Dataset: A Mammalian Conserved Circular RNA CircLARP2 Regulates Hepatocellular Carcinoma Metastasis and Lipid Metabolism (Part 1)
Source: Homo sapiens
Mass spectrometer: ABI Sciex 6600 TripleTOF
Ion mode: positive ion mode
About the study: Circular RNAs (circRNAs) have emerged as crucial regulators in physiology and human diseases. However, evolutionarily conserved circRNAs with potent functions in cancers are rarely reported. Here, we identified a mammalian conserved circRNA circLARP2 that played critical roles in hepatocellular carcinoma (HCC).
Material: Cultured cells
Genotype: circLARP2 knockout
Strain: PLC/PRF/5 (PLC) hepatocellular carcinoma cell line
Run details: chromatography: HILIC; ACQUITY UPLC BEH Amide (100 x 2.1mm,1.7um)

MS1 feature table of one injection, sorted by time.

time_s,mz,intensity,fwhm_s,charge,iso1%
315,1144.693,5.8e3,7,-,-
315,840.390,5.7e3,19,-,-
315,1179.007,3.9e3,10,-,-
315,561.008,3.2e3,8,-,-
315,148.033,3.1e3,4,-,-
315,473.004,3.0e3,6,-,-
315,150.995,2.8e3,3,-,-
315,64.820,2.7e3,6,-,-
315,722.049,2.7e3,5,-,-
315,88.654,2.7e3,2,-,-
315,1117.694,2.5e3,3,-,-
315,1085.635,2.5e3,2,-,-
315,643.014,2.5e3,5,-,-
315,1151.027,2.4e3,4,-,-
315,765.019,2.3e3,11,-,-
315,1015.347,2.3e3,5,-,-
316,1117.359,6.0e3,7,-,-
316,762.515,5.9e3,9,-,-
316,558.046,5.5e3,7,-,-
316,233.062,5.0e3,3,-,-
316,733.000,4.8e3,5,-,-
316,312.038,4.8e3,4,-,-
316,561.016,4.1e3,3,-,-
316,847.018,2.7e3,6,-,-
316,892.502,2.5e3,4,-,-
317,513.402,1.8e4,17,-,-
317,1019.002,1.6e4,15,-,-
317,980.027,1.4e4,7,-,-
317,1171.364,1.4e4,9,1,16
317,353.004,1.2e4,23,-,-
317,1089.365,1.2e4,7,-,-
317,679.519,1.2e4,15,-,-
317,1008.528,8.9e3,14,-,-
317,595.154,8.9e3,5,-,-
317,1089.690,8.6e3,9,-,-
317,315.002,7.4e3,5,-,-
317,1092.031,5.1e3,5,1,31
317,349.911,4.3e3,5,-,-
317,953.355,4.0e3,3,-,-
317,1003.881,3.6e3,15,-,-
317,1124.348,3.6e3,10,3,136
317,640.045,3.1e3,6,-,-
317,1069.683,2.5e3,7,3,132
317,1060.003,1.5e4,15,1,24
317,679.510,9.0e3,16,-,-
317,960.338,2.4e3,5,-,-
317,830.986,2.4e3,5,-,-
317,609.495,6.8e3,10,-,-
317,636.977,3.2e3,9,-,-
318,682.016,1.1e4,17,1,21
318,431.658,9.6e3,7,-,-
318,855.999,5.8e3,16,-,-
318,695.986,4.0e3,4,-,-
318,1061.507,2.7e3,7,-,-
318,974.000,2.6e3,5,-,-
318,479.004,2.4e3,3,-,-
318,664.990,3.1e3,4,-,-
318,582.986,2.5e3,6,-,-
319,1114.989,5.8e3,17,-,-
319,1146.971,3.1e3,4,-,-
319,514.406,3.0e3,8,-,-
319,568.991,2.7e3,10,-,-
320,676.897,6.5e3,4,-,-
320,324.041,3.9e3,7,-,-
320,104.672,3.5e3,19,-,-
320,818.966,3.3e3,13,-,-
320,375.962,2.8e3,3,-,-
320,285.979,2.7e3,3,-,-
320,1101.505,8.6e3,14,-,-
320,1184.011,3.2e3,11,-,-
320,1186.990,2.3e3,5,-,-
321,868.988,5.1e3,5,-,-
322,219.032,6.7e3,4,-,-
322,301.038,2.7e3,3,-,-
322,732.493,1.2e4,17,-,-
322,691.492,1.2e4,17,1,8
322,1019.506,1.1e4,13,1,13
322,105.994,8.5e3,7,-,-
322,1142.507,7.7e3,16,1,21
322,186.423,7.2e3,6,-,-
322,350.009,7.1e3,4,-,-
322,547.043,6.7e3,3,-,-
322,596.016,6.4e3,5,-,-
322,938.000,4.9e3,10,-,-
322,590.991,4.7e3,7,-,-
322,777.987,3.9e3,8,-,-
322,897.013,3.6e3,7,2,60
322,458.963,3.4e3,11,-,-
322,349.916,3.3e3,11,-,-
322,711.047,3.2e3,3,-,-
322,1056.010,3.0e3,5,-,-
322,746.994,2.9e3,14,-,-
322,543.979,2.8e3,5,-,-
323,432.012,7.5e3,5,-,-
323,514.016,6.4e3,5,-,-
323,1195.991,6.3e3,17,1,35
323,532.977,4.8e3,8,-,-
323,760.025,3.6e3,5,-,-
323,622.977,3.4e3,7,-,-
323,781.999,3.3e3,6,-,-
